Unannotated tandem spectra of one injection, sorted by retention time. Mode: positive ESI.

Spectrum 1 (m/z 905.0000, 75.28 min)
peakList <- data.frame(mz = c(590.8700, 591.8210, 592.8065, 603.7207, 605.6843, 631.7659, 647.9942, 886.2761, 887.2777, 888.1223),
  intensity = c(9, 19, 9, 23, 35, 7, 11, 89, 55, 100))

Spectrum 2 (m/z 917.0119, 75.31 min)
peakList <- data.frame(mz = c(605.8641, 859.1667, 871.1107, 882.1355, 897.4419, 898.3678, 899.1814, 900.0931),
  intensity = c(3, 4, 3, 7, 3, 8, 49, 100))

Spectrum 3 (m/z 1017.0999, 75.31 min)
peakList <- data.frame(mz = c(91.0034, 184.0744, 201.1267, 208.1367, 261.0979, 339.1955, 462.2890, 485.0059, 499.5364, 645.1628, 759.0392, 768.7039),
  intensity = c(49, 100, 70, 55, 54, 55, 54, 65, 57, 65, 58, 59))

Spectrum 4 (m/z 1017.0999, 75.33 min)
peakList <- data.frame(mz = c(999.0847, 1000.2511),
  intensity = c(9, 100))

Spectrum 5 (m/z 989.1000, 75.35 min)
peakList <- data.frame(mz = c(603.7419, 633.8846, 687.8424, 689.8206, 691.8292, 715.8107, 925.9413, 929.1005, 930.9877, 933.1215, 953.0856, 954.1169, 970.3567, 971.2985, 972.1975, 973.1221),
  intensity = c(5, 6, 3, 7, 3, 3, 5, 8, 3, 3, 7, 4, 10, 41, 100, 5))

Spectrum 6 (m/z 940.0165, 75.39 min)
peakList <- data.frame(mz = c(547.7346, 561.7819, 589.8641, 642.7937, 645.8923, 659.7929, 671.9872, 673.8579, 687.9811, 729.8530, 757.9613, 771.9781, 813.9740, 827.9771, 842.0631, 856.1355, 870.1694, 884.1738, 911.1279, 913.1852, 922.1405, 923.1621),
  intensity = c(9, 10, 7, 10, 10, 9, 8, 9, 10, 7, 10, 9, 12, 9, 8, 14, 10, 10, 8, 21, 100, 12))

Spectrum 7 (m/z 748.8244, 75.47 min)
peakList <- data.frame(mz = c(184.0728, 282.3147, 300.3252, 338.3770, 660.7355, 748.8311),
  intensity = c(38, 5, 100, 41, 6, 11))

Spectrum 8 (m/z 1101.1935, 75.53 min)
peakList <- data.frame(mz = c(577.6497, 688.0906, 689.7558, 715.9077, 799.9197, 801.9236, 814.0746, 828.0359, 859.8094, 919.1653, 929.1046, 930.2737, 1026.9069, 1041.4584, 1043.1188, 1045.3065, 1046.2280, 1048.2821, 1055.2900, 1066.2906, 1083.3005, 1084.3596),
  intensity = c(16, 6, 12, 6, 6, 14, 7, 8, 6, 8, 6, 5, 5, 6, 7, 11, 8, 17, 9, 49, 86, 100))

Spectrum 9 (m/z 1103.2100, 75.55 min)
peakList <- data.frame(mz = c(579.8444, 597.4528, 720.0536, 737.8130, 769.7938, 809.1144, 865.1858, 869.0891, 920.2211, 949.4889, 958.0659, 1005.1211, 1007.8915, 1027.4967, 1029.0781, 1044.1091, 1046.5060, 1048.1257, 1057.1042, 1059.5874, 1085.2888, 1086.2831),
  intensity = c(12, 13, 15, 13, 15, 11, 14, 13, 44, 14, 16, 11, 22, 11, 23, 71, 17, 54, 18, 13, 100, 73))

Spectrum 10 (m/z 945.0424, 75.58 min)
peakList <- data.frame(mz = c(926.5570, 927.5498, 928.1924),
  intensity = c(6, 42, 100))

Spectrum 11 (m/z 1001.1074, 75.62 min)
peakList <- data.frame(mz = c(97.1007, 109.1007, 123.1168, 137.1327, 138.1326, 144.8997, 151.1473, 184.0721, 207.1153, 234.9944, 263.1938, 294.2386, 310.8235, 339.2802, 620.9263, 712.8701, 844.3466, 983.0671),
  intensity = c(62, 100, 51, 34, 31, 28, 65, 74, 34, 30, 30, 33, 29, 32, 34, 39, 30, 47))

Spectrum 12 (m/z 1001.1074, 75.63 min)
peakList <- data.frame(mz = c(406.2335, 614.6743, 622.8698, 676.8380, 703.6178, 733.1329, 847.4756, 896.6252, 903.1630, 913.0885, 941.0990, 957.2827, 959.0422, 963.1942, 965.3403, 966.2510, 969.3079, 970.5094, 971.2345, 983.2437, 984.2400, 985.0168),
  intensity = c(3, 5, 4, 4, 4, 3, 4, 7, 8, 5, 8, 3, 4, 4, 8, 17, 6, 4, 4, 74, 100, 5))

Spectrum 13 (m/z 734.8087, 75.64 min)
peakList <- data.frame(mz = c(184.0728, 300.3251, 310.3457, 328.3565, 338.3770, 356.3877, 734.8183),
  intensity = c(45, 3, 8, 100, 7, 34, 3))

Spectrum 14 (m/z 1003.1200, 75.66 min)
peakList <- data.frame(mz = c(160.1842, 170.9360, 184.0729, 279.1567, 330.3841, 344.2888, 351.0463, 450.3152, 487.2937, 531.6082, 748.7253),
  intensity = c(21, 23, 100, 26, 29, 22, 28, 24, 25, 24, 24))

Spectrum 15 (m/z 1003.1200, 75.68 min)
peakList <- data.frame(mz = c(662.9946, 678.9324, 690.3675, 728.8981, 747.2317, 765.7056, 786.4298, 790.6227, 856.9600, 862.2826, 863.1586, 900.9362, 915.3149, 943.1974, 959.7101, 967.4680, 968.4219, 971.1439, 973.3090, 981.4202, 985.1646, 986.2268),
  intensity = c(7, 7, 7, 6, 6, 7, 9, 7, 8, 7, 8, 6, 12, 33, 7, 18, 16, 8, 12, 11, 94, 100))

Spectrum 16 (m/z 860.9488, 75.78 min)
peakList <- data.frame(mz = c(184.0731, 282.3149, 296.3305, 300.3254, 328.3572, 338.3777, 352.3929, 356.3881, 842.9390, 860.9498),
  intensity = c(3, 3, 6, 27, 2, 2, 4, 16, 5, 100))

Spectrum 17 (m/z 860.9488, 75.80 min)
peakList <- data.frame(mz = c(282.3283, 300.3250, 301.1851, 338.3679, 356.4211, 843.0627, 844.1128),
  intensity = c(5, 68, 5, 6, 62, 100, 42))

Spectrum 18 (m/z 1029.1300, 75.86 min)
peakList <- data.frame(mz = c(622.5422, 665.5293, 704.8381, 707.8158, 717.1190, 777.7482, 787.6075, 915.3790, 916.2698, 969.1676, 971.3789, 983.6246, 985.3373, 993.1407, 994.3024, 994.9675, 996.1162, 997.5663, 999.2699, 1011.2968, 1012.2041, 1014.5203),
  intensity = c(6, 5, 4, 6, 5, 4, 4, 5, 5, 19, 15, 9, 14, 7, 10, 4, 5, 6, 8, 81, 100, 6))

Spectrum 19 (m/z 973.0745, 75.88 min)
peakList <- data.frame(mz = c(95.0855, 109.1011, 111.1151, 123.1170, 148.9622, 169.0668, 184.0732, 300.3250, 338.3778, 341.8940, 346.0459, 356.3796, 357.3157, 403.1417, 440.2206, 592.8671, 839.2887, 848.4604, 940.2757, 952.5958, 955.0691, 956.0358),
  intensity = c(70, 86, 58, 93, 47, 51, 100, 58, 64, 43, 42, 50, 47, 45, 45, 48, 41, 43, 47, 43, 69, 44))

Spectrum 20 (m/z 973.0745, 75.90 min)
peakList <- data.frame(mz = c(300.3560, 913.1610, 914.8398, 938.2537, 954.3966, 955.3409, 956.2208, 956.9901),
  intensity = c(3, 7, 3, 6, 8, 39, 100, 3))

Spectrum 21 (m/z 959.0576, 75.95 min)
peakList <- data.frame(mz = c(646.8464, 647.8510, 941.2633, 942.2128),
  intensity = c(42, 19, 69, 100))

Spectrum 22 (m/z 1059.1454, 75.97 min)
peakList <- data.frame(mz = c(160.0248, 173.0939, 181.8221, 204.1565, 240.0451, 258.1440, 312.7534, 360.9052, 374.0660, 400.8732, 452.7285, 459.5086, 463.1051, 492.9517, 493.7708, 570.8159, 774.0493, 1000.1103, 1059.1306),
  intensity = c(5, 5, 5, 5, 6, 6, 6, 6, 6, 6, 6, 5, 6, 7, 6, 6, 5, 5, 100))

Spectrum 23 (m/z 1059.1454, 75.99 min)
peakList <- data.frame(mz = c(1024.1962, 1041.2010, 1042.2871),
  intensity = c(4, 5, 100))

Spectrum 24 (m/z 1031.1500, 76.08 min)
peakList <- data.frame(mz = c(101.9213, 162.0032, 171.1140, 184.0720, 188.0459, 217.8606, 268.8589, 301.1003, 688.8757, 805.9598, 839.5016, 872.9018, 889.6565, 894.6149, 947.4875),
  intensity = c(72, 69, 97, 100, 71, 72, 70, 67, 80, 91, 69, 79, 74, 72, 71))

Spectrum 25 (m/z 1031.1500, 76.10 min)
peakList <- data.frame(mz = c(520.8033, 630.7114, 663.8782, 758.7456, 761.4265, 881.5708, 907.2628, 912.8521, 934.4572, 957.2330, 968.1041, 970.5089, 975.7012, 986.1205, 989.1577, 994.2599, 995.2874, 996.2964, 1013.0294, 1014.1598, 1022.9108, 1023.5201),
  intensity = c(4, 3, 3, 4, 5, 3, 3, 3, 4, 4, 4, 7, 4, 4, 7, 5, 6, 4, 55, 100, 4, 3))

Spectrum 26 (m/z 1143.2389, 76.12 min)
peakList <- data.frame(mz = c(382.2728, 809.6154, 813.1372, 891.7507, 901.9391, 1013.2081, 1042.2097, 1048.3857, 1064.2902, 1067.3247, 1071.2078, 1084.2700, 1085.1722, 1093.5352, 1096.5803, 1099.0308, 1104.4698, 1107.5353, 1108.3512, 1109.1013, 1125.2889, 1126.2045),
  intensity = c(7, 17, 8, 41, 7, 11, 7, 7, 8, 14, 11, 7, 9, 9, 13, 7, 8, 7, 21, 7, 100, 15))

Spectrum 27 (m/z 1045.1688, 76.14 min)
peakList <- data.frame(mz = c(245.1385, 553.5723, 621.7217, 635.0266, 687.8157, 735.7933, 747.6431, 895.8326, 914.0037, 948.1483, 983.2200, 984.1244, 985.2747, 987.1080, 987.8143, 1010.3997, 1011.4993, 1014.1624, 1018.1874, 1018.8370, 1027.0876, 1028.2826),
  intensity = c(10, 8, 8, 8, 10, 9, 8, 8, 8, 10, 9, 8, 22, 15, 10, 19, 14, 8, 8, 9, 74, 100))

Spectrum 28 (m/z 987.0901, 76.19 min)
peakList <- data.frame(mz = c(968.2288, 969.3286, 970.1995),
  intensity = c(5, 25, 100))

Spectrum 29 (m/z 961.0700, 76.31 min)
peakList <- data.frame(mz = c(605.5204, 633.6837, 646.9891, 647.9137, 649.1378, 687.7940, 914.9945, 925.3794, 926.1169, 942.2363, 943.3534, 944.1196, 945.0131),
  intensity = c(4, 4, 6, 13, 6, 4, 7, 6, 32, 36, 59, 100, 7))

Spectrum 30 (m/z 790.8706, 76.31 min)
peakList <- data.frame(mz = c(184.0729, 185.0765, 300.3252, 338.3770, 790.8739),
  intensity = c(22, 3, 100, 16, 17))

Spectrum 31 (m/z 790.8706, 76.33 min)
peakList <- data.frame(mz = c(300.3748, 301.0533, 605.6787, 772.9167, 773.9261),
  intensity = c(100, 6, 10, 3, 3))

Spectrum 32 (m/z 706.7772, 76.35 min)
peakList <- data.frame(mz = c(184.0668, 268.3259, 300.3727, 510.6855, 538.8003, 548.7437, 552.7897, 576.7810, 577.7286, 578.8271, 594.7910, 618.8378, 662.8792, 688.6924, 689.6964),
  intensity = c(4, 4, 8, 7, 8, 17, 4, 100, 10, 24, 23, 4, 5, 5, 3))

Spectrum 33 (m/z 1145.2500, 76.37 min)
peakList <- data.frame(mz = c(354.3520, 576.5337, 612.6879, 653.8500, 678.7757, 685.3843, 740.8892, 891.8181, 892.7856, 893.7433, 1018.4031, 1035.6736, 1061.3123, 1069.2913, 1085.2712, 1087.1488, 1099.5515, 1101.5394, 1116.2448, 1123.3235, 1127.3263, 1128.3247),
  intensity = c(10, 10, 14, 11, 12, 12, 16, 13, 14, 25, 11, 17, 12, 19, 45, 15, 16, 12, 14, 11, 100, 37))

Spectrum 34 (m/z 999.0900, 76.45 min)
peakList <- data.frame(mz = c(574.8887, 614.5536, 630.8883, 658.7199, 660.0042, 744.9951, 746.6703, 897.8624, 901.0487, 922.9282, 939.0011, 939.8376, 941.1698, 942.0995, 956.4508, 963.1699, 964.2552, 969.4344, 971.2509, 981.2004, 982.2977, 983.4296),
  intensity = c(6, 6, 8, 7, 5, 5, 5, 5, 6, 4, 8, 4, 6, 8, 4, 17, 20, 4, 9, 90, 100, 5))

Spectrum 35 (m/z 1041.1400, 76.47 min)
peakList <- data.frame(mz = c(522.5583, 631.7819, 716.9667, 785.9863, 817.0801, 908.1843, 943.3480, 957.4482, 981.8646, 983.1802, 984.1072, 985.2668, 995.4087, 997.1826, 999.0780, 1005.4691, 1006.2856, 1011.3013, 1013.5348, 1023.3175, 1024.3652, 1025.2319),
  intensity = c(7, 5, 7, 8, 7, 5, 26, 7, 7, 18, 14, 9, 6, 7, 11, 7, 21, 7, 6, 100, 96, 5))

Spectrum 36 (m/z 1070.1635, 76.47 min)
peakList <- data.frame(mz = c(92.0315, 97.1006, 115.8584, 140.8725, 183.2110, 184.0713, 337.6714, 417.6508, 760.9365, 784.2946, 861.8649, 1070.1779),
  intensity = c(12, 12, 12, 11, 10, 18, 12, 11, 12, 12, 13, 100))

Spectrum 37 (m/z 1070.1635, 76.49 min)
peakList <- data.frame(mz = c(532.0249, 715.9397, 761.9557, 891.3684, 972.8035, 974.2172, 993.7422, 1008.4393, 1011.1792, 1013.1630, 1015.1146, 1016.0227, 1023.6929, 1025.1450, 1026.2939, 1027.3685, 1029.3533, 1035.4033, 1036.3322, 1039.4774, 1053.2039, 1054.3186),
  intensity = c(4, 6, 4, 8, 6, 7, 5, 5, 6, 19, 5, 6, 5, 7, 5, 5, 5, 12, 13, 7, 63, 100))

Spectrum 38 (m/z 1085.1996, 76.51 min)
peakList <- data.frame(mz = c(458.5613, 477.2856, 607.5988, 698.9832, 745.8910, 786.6089, 795.8542, 818.0341, 832.8588, 855.6959, 1011.5028, 1025.0631, 1026.1914, 1027.1428, 1031.2861, 1049.4395, 1050.4379, 1053.3494, 1066.7966, 1067.4362, 1068.3275, 1069.6322),
  intensity = c(5, 4, 4, 3, 4, 3, 5, 5, 8, 5, 4, 8, 4, 4, 4, 10, 28, 4, 25, 60, 100, 3))

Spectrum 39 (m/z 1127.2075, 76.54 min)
peakList <- data.frame(mz = c(400.3849, 622.9216, 745.1741, 749.8978, 815.0546, 817.5172, 968.2155, 969.1849, 970.3081, 1009.4532, 1014.2450, 1025.4877, 1030.2756, 1053.3129, 1068.1237, 1069.3824, 1072.4435, 1091.7021, 1092.4342, 1097.6736, 1109.3687, 1110.5463),
  intensity = c(6, 6, 6, 9, 6, 9, 7, 6, 10, 6, 10, 5, 11, 7, 11, 7, 6, 7, 12, 7, 100, 9))

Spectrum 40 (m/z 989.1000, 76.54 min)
peakList <- data.frame(mz = c(92.9281, 123.8484, 184.0724, 208.0141, 260.8987, 266.9099, 331.8838, 343.0157, 567.5874, 598.2883, 970.0829),
  intensity = c(50, 53, 69, 47, 50, 53, 59, 47, 77, 52, 100))

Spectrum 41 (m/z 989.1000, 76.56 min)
peakList <- data.frame(mz = c(577.4645, 838.8784, 891.0620, 892.1473, 929.0555, 943.0038, 953.1688, 954.1005, 970.5245, 971.3682, 972.3320),
  intensity = c(4, 3, 4, 5, 6, 4, 3, 4, 18, 28, 100))

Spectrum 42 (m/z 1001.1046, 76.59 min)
peakList <- data.frame(mz = c(311.3344, 412.4571, 542.2445, 576.8102, 661.1115, 664.0465, 676.7098, 714.9874, 717.6815, 733.2809, 813.0204, 864.9421, 904.2372, 927.8199, 941.1871, 941.9729, 943.1147, 947.9510, 966.2296, 967.1339, 983.1786, 984.2233),
  intensity = c(8, 6, 4, 5, 6, 4, 8, 4, 14, 6, 8, 4, 4, 8, 21, 12, 4, 5, 13, 5, 92, 100))

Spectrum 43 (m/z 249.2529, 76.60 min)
peakList <- data.frame(mz = c(118.1740, 132.0910, 132.7036),
  intensity = c(33, 100, 15))

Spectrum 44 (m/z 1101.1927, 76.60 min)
peakList <- data.frame(mz = c(94.8873, 106.8945, 123.0225, 127.8502, 184.0724, 198.2269, 201.1268, 280.1873, 281.6914, 423.7007, 456.2277, 549.0626, 644.8035, 880.8191, 1000.2085, 1101.1783),
  intensity = c(8, 11, 8, 9, 11, 8, 16, 10, 8, 10, 8, 9, 12, 11, 8, 100))

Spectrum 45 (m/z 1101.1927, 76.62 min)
peakList <- data.frame(mz = c(1066.3569, 1083.4170, 1084.3085),
  intensity = c(4, 6, 100))

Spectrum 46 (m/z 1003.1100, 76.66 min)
peakList <- data.frame(mz = c(106.9231, 151.8477, 184.0732, 305.0078, 333.2773, 344.1135, 351.0168, 390.9839, 507.7007, 707.3339, 942.3766, 978.3662),
  intensity = c(19, 19, 100, 20, 20, 19, 20, 21, 21, 20, 21, 22))

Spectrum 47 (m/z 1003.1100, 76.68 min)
peakList <- data.frame(mz = c(564.5466, 617.0460, 620.7686, 644.2101, 738.4736, 745.9662, 746.9606, 764.9681, 802.1387, 849.9030, 880.6676, 905.3591, 915.2034, 943.0901, 945.1965, 957.1562, 964.9337, 968.0262, 972.1355, 973.4033, 985.2480, 986.1896),
  intensity = c(5, 6, 5, 9, 7, 5, 6, 6, 5, 7, 14, 6, 6, 14, 11, 8, 6, 20, 6, 8, 100, 55))

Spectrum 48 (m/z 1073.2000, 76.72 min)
peakList <- data.frame(mz = c(560.7958, 604.2126, 631.0408, 750.6996, 791.9741, 813.0886, 827.0179, 924.0353, 931.1813, 943.0577, 953.0566, 1003.2527, 1010.3048, 1013.0695, 1014.1127, 1015.1287, 1018.0424, 1038.3998, 1045.4973, 1054.9611, 1055.7308, 1056.4424),
  intensity = c(5, 9, 5, 7, 6, 6, 5, 9, 5, 5, 5, 6, 7, 10, 6, 20, 7, 6, 5, 42, 41, 100))

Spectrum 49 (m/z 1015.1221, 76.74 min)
peakList <- data.frame(mz = c(608.6981, 618.6246, 646.8558, 659.7678, 661.8393, 715.8588, 719.9355, 725.8480, 732.0924, 810.8013, 828.9468, 892.3284, 926.1593, 938.0503, 955.0986, 957.9426, 971.1364, 980.3131, 983.4777, 997.0701, 998.1803, 1006.4161),
  intensity = c(6, 6, 5, 14, 5, 7, 6, 6, 7, 8, 6, 9, 5, 7, 18, 7, 8, 12, 9, 77, 100, 7))

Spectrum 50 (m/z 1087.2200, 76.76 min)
peakList <- data.frame(mz = c(460.4486, 504.5125, 646.5769, 788.8837, 814.8618, 815.8477, 818.8475, 820.0404, 894.6868, 939.3062, 960.1285, 989.0990, 999.9277, 1027.2290, 1028.4589, 1051.3499, 1052.3254, 1055.5311, 1057.5867, 1059.7467, 1069.2504, 1070.3594),
  intensity = c(5, 6, 5, 8, 7, 5, 5, 7, 6, 6, 5, 7, 7, 12, 7, 6, 15, 5, 5, 6, 40, 100))

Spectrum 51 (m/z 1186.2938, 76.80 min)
peakList <- data.frame(mz = c(570.7058, 578.9263, 833.8846, 852.9818, 903.7954, 984.6240, 1045.6313, 1090.2374, 1101.9539, 1113.6586, 1125.2063, 1126.2515, 1127.2018, 1131.2151, 1132.3907, 1137.9697, 1145.8298, 1152.4445, 1157.2936, 1169.4060, 1170.2593, 1181.4745),
  intensity = c(10, 8, 10, 12, 9, 11, 10, 16, 29, 19, 9, 11, 15, 8, 33, 7, 13, 14, 9, 100, 30, 8))

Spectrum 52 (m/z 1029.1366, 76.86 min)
peakList <- data.frame(mz = c(211.1510, 430.1314, 700.7867, 701.7638, 704.9174, 926.9783, 965.0474, 968.9714, 970.1326, 972.0231, 994.3475, 999.2754, 1011.3138, 1012.3043),
  intensity = c(4, 4, 4, 5, 3, 3, 3, 3, 3, 4, 5, 9, 52, 100))

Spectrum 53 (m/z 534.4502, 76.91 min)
peakList <- data.frame(mz = c(296.3282, 371.2875, 432.3184, 453.3671, 456.3685, 473.9187, 474.8407, 476.4086, 479.3955, 489.6652, 490.4641, 499.4614, 515.7686, 516.5704, 517.4229, 518.4175, 525.1921, 525.9739),
  intensity = c(21, 6, 5, 9, 7, 16, 17, 9, 10, 5, 7, 13, 18, 100, 52, 7, 7, 6))

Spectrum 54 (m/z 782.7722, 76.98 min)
peakList <- data.frame(mz = c(95.0854, 146.9815, 184.0729, 577.5185, 599.4994, 637.7028, 664.7361, 665.7349, 723.4930),
  intensity = c(3, 33, 100, 15, 19, 4, 5, 59, 5))

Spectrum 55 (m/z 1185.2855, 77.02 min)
peakList <- data.frame(mz = c(371.4477, 514.6204, 534.7717, 606.8922, 688.8973, 778.8052, 783.9768, 800.9648, 837.0637, 837.8970, 852.3370, 1028.9211, 1100.0189, 1101.1558, 1125.1726, 1126.2203, 1129.3649, 1131.1796, 1141.3699, 1151.3342, 1167.3783, 1168.3632),
  intensity = c(12, 25, 19, 14, 13, 14, 22, 17, 12, 17, 14, 15, 14, 17, 24, 21, 23, 12, 24, 11, 100, 76))

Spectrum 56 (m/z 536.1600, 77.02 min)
peakList <- data.frame(mz = c(147.0655, 149.0446, 167.0551, 221.0841, 223.0630, 225.0425, 239.0948, 281.0506, 299.0612, 320.9190, 326.9652, 341.0170, 344.9759, 358.8436, 359.0278, 415.0360, 417.8565),
  intensity = c(4, 65, 20, 10, 8, 10, 6, 62, 100, 3, 8, 7, 34, 4, 13, 11, 12))

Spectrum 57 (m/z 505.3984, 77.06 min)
peakList <- data.frame(mz = c(253.2644, 281.2442, 283.1679, 321.3305, 337.3765, 355.1810, 393.4653, 411.1129, 415.1538, 417.4282, 420.7383, 428.7699, 445.3953, 447.5283, 459.7830, 461.5142, 469.4761, 470.3242, 486.8977, 487.5308, 488.4817, 497.0902),
  intensity = c(4, 4, 10, 4, 4, 4, 3, 3, 4, 9, 6, 5, 12, 9, 3, 5, 10, 6, 7, 100, 26, 8))

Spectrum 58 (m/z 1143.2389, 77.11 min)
peakList <- data.frame(mz = c(497.4916, 525.5427, 595.9451, 750.8278, 800.7760, 838.0973, 850.6207, 873.6548, 891.7278, 929.9589, 1045.2729, 1046.5422, 1083.1730, 1085.1584, 1089.1000, 1099.0476, 1102.1268, 1107.3099, 1111.6400, 1125.3462, 1126.3368, 1134.7880),
  intensity = c(5, 5, 5, 12, 7, 7, 9, 5, 24, 6, 9, 7, 14, 8, 6, 8, 7, 7, 5, 20, 100, 6))

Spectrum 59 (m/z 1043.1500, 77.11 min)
peakList <- data.frame(mz = c(92.9744, 108.1261, 137.1330, 148.0008, 166.1963, 184.0730, 270.2220, 304.2704, 314.6662, 544.8564, 551.6802, 708.6359, 714.5534, 870.5839, 1043.1371),
  intensity = c(5, 6, 7, 6, 5, 37, 5, 6, 6, 6, 7, 6, 6, 7, 100))

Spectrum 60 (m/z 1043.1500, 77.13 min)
peakList <- data.frame(mz = c(519.4777, 538.8546, 603.0092, 687.7716, 695.8037, 715.8351, 718.8705, 789.6951, 811.8082, 853.5126, 868.8195, 969.8339, 970.9343, 982.2583, 983.0369, 983.9108, 985.1418, 1006.7064, 1007.4719, 1008.3401, 1025.1938, 1026.3157),
  intensity = c(10, 5, 5, 5, 5, 12, 8, 7, 5, 5, 8, 7, 9, 6, 8, 8, 13, 8, 8, 17, 71, 100))

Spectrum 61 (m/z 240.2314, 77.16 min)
peakList <- data.frame(mz = c(86.1109, 100.1333, 135.9969, 155.1678, 164.2047, 180.1610, 181.1799, 198.1250, 212.2219, 222.2597, 223.2596),
  intensity = c(11, 56, 5, 6, 26, 16, 100, 8, 3, 32, 22))

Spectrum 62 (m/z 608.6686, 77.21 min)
peakList <- data.frame(mz = c(296.3919, 352.4596, 590.8167, 591.8273),
  intensity = c(21, 23, 100, 33))

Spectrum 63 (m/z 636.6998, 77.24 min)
peakList <- data.frame(mz = c(324.3858, 352.4029, 618.8157, 619.7723),
  intensity = c(16, 20, 100, 25))

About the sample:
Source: Homo sapiens
Instrument: LTQ Orbitrap Velos
Sample: time: 48 h; method: lipidomics LC-MS/MS, HSST3 column, positive mode; treatment: icMERS-CoV infection; material: primary lung fibroblasts
Project: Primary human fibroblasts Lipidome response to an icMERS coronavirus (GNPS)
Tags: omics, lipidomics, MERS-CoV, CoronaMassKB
